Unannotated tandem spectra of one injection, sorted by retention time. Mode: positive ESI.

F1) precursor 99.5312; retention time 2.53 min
mz = [79.020,88.023,90.993,97.027];
int = [255,224,103,999];

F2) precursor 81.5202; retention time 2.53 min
mz = [79.017,79.043,79.518];
int = [999,210,445];

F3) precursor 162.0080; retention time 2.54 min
mz = [88.078,105.026,111.969,116.007,125.987,128.052,129.044,138.985,139.980,143.996];
int = [525,535,605,575,464,717,535,484,676,999];

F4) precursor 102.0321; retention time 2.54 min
mz = [79.018,79.074,84.964,87.981,88.023,92.053,97.028,98.028,100.019,100.036];
int = [750,63,266,266,999,100,634,156,120,222];

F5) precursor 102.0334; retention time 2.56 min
mz = [79.017,84.958,85.027,86.059,88.022,89.021,97.029];
int = [640,504,401,401,999,572,580];

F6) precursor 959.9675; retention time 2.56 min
mz = [135.829,375.783,380.088,383.441,443.928,694.731,783.820,893.979,957.974,959.968];
int = [565,441,542,496,519,511,472,441,658,999];

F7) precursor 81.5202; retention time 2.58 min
mz = [79.018,80.018];
int = [999,500];

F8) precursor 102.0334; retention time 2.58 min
mz = [79.018,84.956,87.884,88.024,88.081,88.109,91.026,92.043,97.026,100.033];
int = [681,91,115,999,78,104,138,151,98,253];

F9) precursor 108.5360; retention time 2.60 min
mz = [78.001,97.027,97.988,100.112,106.035];
int = [753,999,192,657,506];

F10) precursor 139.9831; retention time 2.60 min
mz = [82.027,97.990,98.959,98.991,101.025,111.048,116.964,121.970,126.043,139.986];
int = [342,331,247,247,326,376,281,292,298,999];

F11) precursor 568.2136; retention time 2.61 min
mz = [129.071,172.103,337.106,338.105,402.823,423.893,433.236,451.492,490.859,502.499];
int = [396,444,999,626,516,539,484,396,404,380];

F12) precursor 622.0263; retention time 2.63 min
mz = [170.975,247.932,270.935,392.471,403.469,463.137,466.485,531.097,533.656,622.028];
int = [605,696,999,737,666,666,636,646,636,616];

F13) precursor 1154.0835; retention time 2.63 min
mz = [129.050,233.078,234.083,254.093,500.384,686.247,703.257,826.918,988.638,992.793];
int = [228,999,292,247,228,198,236,172,183,191];

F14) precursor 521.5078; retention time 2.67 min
mz = [312.968,427.688,485.347,489.979,498.491,498.576,498.995,502.477,507.495,508.016];
int = [267,272,267,245,999,311,346,285,434,280];

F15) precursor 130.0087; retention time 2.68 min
mz = [84.960,88.022,97.022,97.099,106.039,110.027,111.006,120.971,127.018,130.012];
int = [225,999,133,133,387,358,289,208,416,364];

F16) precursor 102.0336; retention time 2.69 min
mz = [78.933,79.019,82.022,84.958,88.023,91.027,97.005,97.028,99.024,100.031];
int = [58,999,87,84,994,96,43,501,83,84];

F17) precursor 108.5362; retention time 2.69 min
mz = [97.517,98.013,98.512];
int = [253,365,999];

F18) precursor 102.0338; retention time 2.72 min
mz = [79.017,85.007,88.023,89.037,89.051,91.031,97.029];
int = [532,123,999,152,92,199,265];

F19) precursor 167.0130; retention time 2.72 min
mz = [84.961,105.031,124.086,125.984,143.995,144.969,147.069,154.072,158.014,162.116];
int = [999,262,512,340,422,303,262,340,262,262];

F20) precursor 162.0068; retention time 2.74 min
mz = [105.032,119.000,121.979,134.014,138.040,139.046,139.980,143.065,144.001,149.983];
int = [426,342,342,426,405,440,999,405,349,454];

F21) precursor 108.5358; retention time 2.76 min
mz = [87.006,96.009,97.030,98.002,98.079,103.037,106.032];
int = [833,999,888,680,180,194,805];

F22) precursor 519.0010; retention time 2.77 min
mz = [131.052,150.969,283.082,294.853,323.094,458.285,474.090,507.495,508.000,517.246];
int = [508,456,491,482,474,715,456,999,577,629];

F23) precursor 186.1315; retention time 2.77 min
mz = [84.958,117.058,143.999,144.065,146.033,159.966,162.005,163.113,164.999,172.097];
int = [323,478,366,459,335,372,999,627,335,372];

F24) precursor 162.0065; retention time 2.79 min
mz = [84.961,103.051,138.983,139.981,143.994,147.979,149.096,152.043,156.963,162.009];
int = [566,516,416,999,441,458,633,425,533,741];

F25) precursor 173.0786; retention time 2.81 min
mz = [87.045,88.014,101.061,105.035,125.966,131.996,133.026,137.095,158.997,161.057];
int = [772,878,803,939,787,999,893,848,999,954];

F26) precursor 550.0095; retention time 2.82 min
mz = [326.085,336.941,337.099,339.225,410.013,470.984,471.967,519.017,519.512,527.483];
int = [641,541,752,568,578,550,532,806,999,623];

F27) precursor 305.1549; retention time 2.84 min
mz = [87.045,106.039,128.016,152.986,189.983,200.999,220.068,281.119,303.183,305.158];
int = [388,388,276,303,319,276,659,298,303,999];

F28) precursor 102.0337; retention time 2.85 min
mz = [79.017,82.004,82.098,88.023,89.028,91.028,94.042,97.029,100.030,102.034];
int = [419,21,34,999,46,38,63,184,65,72];

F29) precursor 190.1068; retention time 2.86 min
mz = [84.963,123.040,130.085,149.968,166.986,167.976,168.024,168.971,169.116,190.110];
int = [355,293,999,523,288,543,447,298,288,889];

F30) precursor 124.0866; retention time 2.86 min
mz = [96.046,100.030,109.033,124.085];
int = [544,643,514,999];

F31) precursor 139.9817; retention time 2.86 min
mz = [82.025,97.990,116.959,124.041,128.002,136.990];
int = [999,443,100,431,312,275];

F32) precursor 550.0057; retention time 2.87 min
mz = [159.015,247.942,259.984,337.104,365.156,454.959,476.504,518.069,519.006,519.507];
int = [442,442,465,671,442,442,519,610,999,747];

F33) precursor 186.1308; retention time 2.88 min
mz = [115.996,126.091,126.994,127.095,143.996,145.108,146.031,176.037,181.128,186.131];
int = [508,419,500,419,999,370,451,379,395,395];

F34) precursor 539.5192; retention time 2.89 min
mz = [372.982,383.172,386.478,460.488,498.490,500.473,502.138,507.499,507.993,519.485];
int = [297,225,256,218,999,287,225,408,304,211];

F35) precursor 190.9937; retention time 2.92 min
mz = [87.049,95.084,95.101,125.968,130.089,147.986,149.966,161.070,167.976,168.978];
int = [289,303,235,268,339,232,428,257,999,368];

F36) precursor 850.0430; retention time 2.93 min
mz = [212.918,416.897,429.948,464.018,543.964,548.972,675.973,753.139,807.991,850.046];
int = [445,430,430,408,416,423,467,423,999,539];

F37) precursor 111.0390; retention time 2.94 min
mz = [79.014,88.023,91.024,96.011,97.994,99.012];
int = [739,709,840,999,840,955];

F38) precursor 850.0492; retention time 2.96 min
mz = [166.038,259.945,388.993,408.336,409.840,675.987,730.322,807.994,809.012,850.051];
int = [220,265,283,213,217,224,241,999,293,423];

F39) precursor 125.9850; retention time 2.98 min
mz = [83.975,84.011,84.959,88.077,106.994,125.981];
int = [196,288,999,258,288,268];

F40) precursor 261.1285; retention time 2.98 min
mz = [101.956,162.007,175.102,180.900,199.164,203.002,203.073,233.106,252.053,261.125];
int = [261,287,277,246,261,282,271,277,323,999];

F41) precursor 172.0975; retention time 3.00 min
mz = [84.958,128.022,130.007,130.964,132.003,141.989,143.995,150.014,170.058,172.099];
int = [650,747,659,786,999,553,572,582,572,757];

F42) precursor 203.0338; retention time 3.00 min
mz = [101.950,129.023,143.995,144.106,157.048,162.007,162.032,172.092,177.981,203.037];
int = [439,398,999,371,486,567,500,371,412,425];

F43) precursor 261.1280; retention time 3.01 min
mz = [101.057,116.000,144.003,155.088,188.091,195.036,197.999,203.042,215.076,261.130];
int = [139,121,183,130,110,114,112,202,121,999];

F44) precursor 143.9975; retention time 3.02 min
mz = [84.959,84.972,97.994,120.981,122.019,125.095,125.988,132.021,142.027,143.994];
int = [769,402,402,402,999,575,826,439,446,905];

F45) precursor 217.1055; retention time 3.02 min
mz = [125.992,143.996,157.978,158.103,171.988,172.996,179.009,193.947,195.052,217.105];
int = [124,114,103,118,105,131,116,105,165,999];

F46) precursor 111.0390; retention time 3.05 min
mz = [79.020,86.999,88.023,97.029,98.985,99.014,100.056,106.033,109.039];
int = [340,125,203,999,199,230,47,265,254];

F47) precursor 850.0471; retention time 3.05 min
mz = [114.058,246.101,292.965,381.928,461.021,563.980,648.418,808.003,808.102,850.048];
int = [240,197,197,208,226,272,204,999,226,383];

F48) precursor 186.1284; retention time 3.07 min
mz = [84.960,95.972,98.988,107.084,117.940,134.985,143.998,162.007,163.116,186.128];
int = [413,440,366,453,360,639,653,759,699,999];

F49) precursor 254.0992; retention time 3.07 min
mz = [134.964,172.094,196.001,211.132,213.006,213.122,215.047,222.108,224.059,254.098];
int = [244,894,218,249,222,240,231,336,284,999];

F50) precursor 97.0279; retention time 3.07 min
mz = [79.016];
int = [999];

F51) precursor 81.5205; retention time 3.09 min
mz = [79.017,79.441];
int = [999,115];

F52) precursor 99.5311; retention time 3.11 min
mz = [78.000,79.017,88.024,97.030,97.994];
int = [492,549,663,999,321];

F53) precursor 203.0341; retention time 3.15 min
mz = [84.961,97.989,143.995,144.018,159.090,160.974,162.012,169.083,180.024,181.015];
int = [313,313,999,340,361,420,340,287,335,276];

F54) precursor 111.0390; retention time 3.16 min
mz = [80.009,88.022,89.039,91.024,96.866,97.030,101.005];
int = [999,739,739,700,960,765,753];

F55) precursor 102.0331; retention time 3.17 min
mz = [79.017,88.023,91.026,97.028];
int = [939,999,491,491];

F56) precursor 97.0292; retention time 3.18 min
mz = [77.018,97.028];
int = [355,999];

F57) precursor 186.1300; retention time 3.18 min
mz = [100.064,143.997,145.100,145.945,149.035,149.057,158.008,163.113,164.111,173.025];
int = [289,732,262,271,235,307,262,999,606,262];

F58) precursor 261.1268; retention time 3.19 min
mz = [97.990,143.997,178.996,199.170,202.000,204.034,209.993,227.128,245.064,252.079];
int = [722,707,722,860,722,860,999,753,814,707];

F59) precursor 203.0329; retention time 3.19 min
mz = [100.024,101.059,120.949,130.085,143.110,143.998,162.007,180.021,181.010,181.085];
int = [644,588,555,566,710,966,855,999,644,777];

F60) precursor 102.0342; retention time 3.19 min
mz = [78.947,79.019,81.080,84.959,88.023,89.934,91.029,96.903,97.026,100.030];
int = [45,483,90,180,999,225,135,82,441,138];

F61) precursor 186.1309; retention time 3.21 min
mz = [84.958,125.990,131.974,139.048,143.998,145.103,145.933,163.117,167.105,186.128];
int = [591,551,368,413,798,999,321,660,333,528];

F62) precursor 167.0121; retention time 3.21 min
mz = [84.963,98.973,117.039,125.986,126.044,126.959,142.970,143.998,144.022,156.060];
int = [668,286,326,999,326,342,320,853,326,387];

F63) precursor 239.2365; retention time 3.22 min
mz = [105.036,113.058,133.085,143.998,163.073,165.168,177.067,195.106,197.013,198.044];
int = [999,477,504,339,394,348,431,504,440,376];

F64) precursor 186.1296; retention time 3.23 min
mz = [99.064,128.052,128.108,143.965,143.996,145.104,162.007,163.001,163.116,181.121];
int = [348,348,283,298,318,288,616,641,999,328];

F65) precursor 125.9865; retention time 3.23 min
mz = [84.960,87.904,109.037,113.032,113.981,114.094];
int = [999,360,295,87,246,153];

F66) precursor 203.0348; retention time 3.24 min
mz = [84.960,123.079,130.091,143.997,162.009,163.013,172.001,178.999,180.013,192.036];
int = [655,586,953,999,815,540,919,586,528,723];

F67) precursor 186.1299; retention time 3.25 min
mz = [76.025,84.954,97.990,99.064,143.955,145.129,163.117,163.949,164.113,186.130];
int = [177,244,284,254,217,244,999,220,324,371];

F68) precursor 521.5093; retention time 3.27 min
mz = [173.079,315.004,321.923,373.086,449.374,459.311,498.492,499.003,507.499,519.494];
int = [537,487,487,739,571,512,756,613,999,512];

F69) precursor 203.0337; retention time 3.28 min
mz = [84.961,101.059,116.992,120.982,130.087,143.999,161.067,162.009,167.021,180.994];
int = [862,526,515,547,631,999,610,673,725,558];

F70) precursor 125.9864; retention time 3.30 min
mz = [76.111,84.960,97.028,97.992,102.979,109.027,111.995,115.043,116.970,124.034];
int = [187,999,350,215,257,243,215,233,205,275];

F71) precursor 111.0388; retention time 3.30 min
mz = [79.014,87.003,88.022,92.020,97.026,98.008,99.017,101.029,103.019,111.039];
int = [482,639,508,456,999,596,929,430,500,491];

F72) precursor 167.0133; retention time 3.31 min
mz = [105.036,111.092,125.085,125.983,126.970,126.992,131.005,141.982,144.959,150.093];
int = [502,333,300,999,300,339,306,317,360,349];

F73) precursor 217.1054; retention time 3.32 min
mz = [105.032,131.071,158.081,160.994,175.047,176.938,192.996,194.998,195.048,217.105];
int = [181,149,166,175,172,140,166,172,166,999];

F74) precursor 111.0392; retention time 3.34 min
mz = [77.998,79.015,87.002,88.022,97.026,98.953,99.011,100.006,101.025,109.039];
int = [197,313,919,560,969,156,999,343,272,318];

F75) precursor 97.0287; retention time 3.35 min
mz = [95.018,95.513];
int = [999,932];

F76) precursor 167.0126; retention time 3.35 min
mz = [84.959,124.088,125.078,125.985,126.068,135.098,139.987,144.000,145.016,145.064];
int = [867,321,282,999,229,286,282,409,238,282];

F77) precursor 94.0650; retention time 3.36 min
mz = [80.036,84.059,91.929,94.065];
int = [999,746,528,689];

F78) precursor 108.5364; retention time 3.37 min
mz = [87.004,88.027,97.028,98.012,106.034];
int = [831,398,999,345,513];

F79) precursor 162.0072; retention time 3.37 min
mz = [90.992,122.049,126.046,139.053,139.983,148.066,151.069,157.018,160.074,162.003];
int = [999,673,560,816,897,693,591,550,642,907];

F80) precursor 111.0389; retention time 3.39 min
mz = [77.997,79.020,87.003,88.023,88.079,96.009,97.007,97.028,99.013,109.019];
int = [579,605,543,999,456,526,464,552,263,464];

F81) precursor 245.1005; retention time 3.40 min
mz = [84.956,102.968,145.069,148.093,171.006,186.118,204.921,211.132,229.080,245.099];
int = [866,746,799,799,733,746,679,879,786,999];

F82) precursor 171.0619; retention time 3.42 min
mz = [102.038,112.994,125.093,126.097,129.039,130.020,130.971,150.020,159.070,171.061];
int = [637,604,834,659,593,724,615,878,604,999];

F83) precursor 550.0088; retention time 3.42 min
mz = [234.087,337.109,361.995,442.486,501.118,505.289,526.480,527.000,532.789,540.005];
int = [438,999,661,476,453,553,461,976,500,507];

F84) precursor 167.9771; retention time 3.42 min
mz = [84.967,115.994,125.987,127.982,139.053,143.997,144.954,145.002,164.041,167.975];
int = [596,453,890,437,604,974,562,999,512,554];

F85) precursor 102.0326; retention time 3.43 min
mz = [79.017,82.022,84.960,87.962,88.023,89.020,91.027,97.029,99.028,100.031];
int = [567,141,106,63,999,82,253,538,161,175];

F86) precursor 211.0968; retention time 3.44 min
mz = [105.029,120.033,140.996,144.003,149.057,150.067,150.934,168.948,193.048,199.050];
int = [524,339,355,377,999,339,344,306,404,339];

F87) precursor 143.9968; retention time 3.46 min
mz = [84.957,84.967,98.985,104.010,119.956,121.966,122.022,125.987,133.977,143.998];
int = [532,251,310,648,263,333,841,853,415,999];

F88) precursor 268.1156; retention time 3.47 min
mz = [149.062,186.117,194.081,208.047,219.019,224.008,227.036,227.116,247.085,268.117];
int = [700,753,700,610,636,674,649,895,804,999];

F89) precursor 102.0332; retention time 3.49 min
mz = [75.014,79.017,82.022,84.959,88.022,97.028,100.034];
int = [93,230,70,117,999,293,170];

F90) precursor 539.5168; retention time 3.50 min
mz = [150.971,184.947,280.070,363.843,442.482,480.488,498.492,498.997,507.500,518.995];
int = [159,174,154,169,256,171,999,276,654,201];

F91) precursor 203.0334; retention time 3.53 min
mz = [84.960,101.060,106.998,143.999,153.052,161.062,163.936,179.046,183.961,201.026];
int = [383,465,404,999,472,376,404,390,445,506];

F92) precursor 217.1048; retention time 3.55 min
mz = [98.985,105.032,133.968,174.999,177.083,193.950,198.156,207.067,214.104,217.105];
int = [116,102,112,104,112,104,124,118,124,999];

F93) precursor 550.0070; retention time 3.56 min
mz = [314.130,337.102,399.080,431.520,449.960,519.000,526.997,532.023,532.514,547.279];
int = [446,999,453,503,482,942,453,411,439,446];

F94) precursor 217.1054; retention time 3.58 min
mz = [87.047,105.031,160.992,168.037,173.009,174.952,176.975,195.048,207.030,217.105];
int = [140,137,118,131,118,129,122,157,118,999];

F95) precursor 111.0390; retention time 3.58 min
mz = [79.017,82.020,87.004,88.026,89.034,96.011,97.029,99.024,100.032,109.039];
int = [617,568,548,735,166,676,999,509,754,725];

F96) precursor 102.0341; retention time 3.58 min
mz = [76.894,78.993,79.018,84.960,88.023,90.053,90.108,97.029,97.087,100.030];
int = [87,87,538,105,999,48,63,324,34,87];

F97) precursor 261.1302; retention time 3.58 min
mz = [162.010,179.987,196.974,197.002,202.017,202.984,221.016,229.140,239.041,261.132];
int = [269,220,330,216,208,200,253,236,265,999];

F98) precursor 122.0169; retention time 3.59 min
mz = [79.018,88.024,100.032,101.021,102.030,109.041,109.062,113.965,114.972,122.019];
int = [679,962,999,765,666,740,481,777,530,814];

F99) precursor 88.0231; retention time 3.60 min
mz = [79.021,86.006];
int = [999,465];

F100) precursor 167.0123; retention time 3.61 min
mz = [120.094,124.085,125.984,126.965,143.995,144.971,148.054,149.971,153.981,157.055];
int = [431,999,679,448,679,536,440,583,559,464];

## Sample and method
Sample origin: Homo sapiens
MS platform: maXis (Bruker Daltonics maXis series)
Study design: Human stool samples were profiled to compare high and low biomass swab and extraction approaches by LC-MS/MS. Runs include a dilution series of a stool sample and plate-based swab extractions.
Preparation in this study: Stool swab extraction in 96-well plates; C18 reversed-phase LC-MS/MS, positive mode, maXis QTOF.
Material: human stool
Title: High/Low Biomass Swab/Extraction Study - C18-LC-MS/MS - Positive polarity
